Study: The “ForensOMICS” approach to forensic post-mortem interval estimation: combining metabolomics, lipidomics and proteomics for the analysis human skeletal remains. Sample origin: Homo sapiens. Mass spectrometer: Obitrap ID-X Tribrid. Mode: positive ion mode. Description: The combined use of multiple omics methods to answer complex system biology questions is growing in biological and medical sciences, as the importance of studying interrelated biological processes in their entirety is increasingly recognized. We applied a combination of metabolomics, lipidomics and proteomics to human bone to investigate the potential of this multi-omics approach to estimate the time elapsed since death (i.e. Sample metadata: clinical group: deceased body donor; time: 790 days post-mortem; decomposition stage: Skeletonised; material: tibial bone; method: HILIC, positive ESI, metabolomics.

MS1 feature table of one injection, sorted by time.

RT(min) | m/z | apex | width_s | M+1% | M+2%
5.71 | 578.0768 | 2.1e5 | 19 | - | -
5.71 | 128.0814 | 1.2e5 | 5 | - | -
5.71 | 524.3725 | 1.1e5 | 8 | - | -
5.71 | 196.1438 | 9.2e4 | 5 | - | -
5.71 | 241.2028 | 8.8e4 | 5 | - | -
5.71 | 316.1970 | 8.1e4 | 7 | - | -
5.71 | 396.1871 | 6.3e4 | 9 | - | -
5.71 | 413.2136 | 5.9e4 | 9 | - | -
5.71 | 394.1712 | 5.5e4 | 8 | - | -
5.71 | 727.5248 | 5.4e4 | 8 | - | -
5.71 | 611.7200 | 5.1e4 | 5 | - | -
5.71 | 967.6621 | 4.6e4 | 7 | - | -
5.71 | 710.4939 | 4.6e4 | 12 | - | -
5.71 | 578.7456 | 4.4e4 | 9 | - | -
5.72 | 651.4545 | 7.3e4 | 4 | - | -
5.73 | 390.1744 | 2.1e5 | 7 | 25 | -
5.73 | 548.3917 | 1.9e5 | 44 | - | -
5.73 | 550.4173 | 1.7e5 | 12 | - | -
5.73 | 489.3132 | 1.3e5 | 6 | - | -
5.73 | 426.2453 | 9.2e4 | 7 | - | -
5.73 | 498.2661 | 7.3e4 | 8 | - | -
5.73 | 341.1811 | 5.1e4 | 7 | - | -
5.73 | 209.0914 | 4.6e4 | 6 | - | -
5.74 | 368.1923 | 2.3e5 | 8 | 18 | -
5.75 | 554.3918 | 6.9e4 | 16 | - | -
5.76 | 275.0741 | 1.6e5 | 6 | - | -
5.76 | 194.1281 | 7.0e4 | 6 | - | -
5.77 | 592.7522 | 1.6e5 | 38 | - | -
5.77 | 214.1178 | 5.5e4 | 8 | - | -
5.78 | 157.1078 | 1.6e5 | 8 | - | -
5.78 | 190.1179 | 1.5e5 | 5 | - | -
5.78 | 413.2499 | 4.7e4 | 7 | - | -
5.79 | 231.1443 | 3.2e5 | 6 | 14 | -
5.79 | 598.0838 | 7.5e4 | 10 | - | -
5.79 | 356.1919 | 7.6e4 | 6 | - | -
5.80 | 173.4619 | 2.2e5 | 6 | - | -
5.80 | 534.0505 | 1.6e5 | 5 | - | -
5.80 | 266.1103 | 6.4e4 | 6 | - | -
5.80 | 400.2182 | 5.7e4 | 11 | - | -
5.81 | 146.1169 | 3.0e5 | 6 | - | -
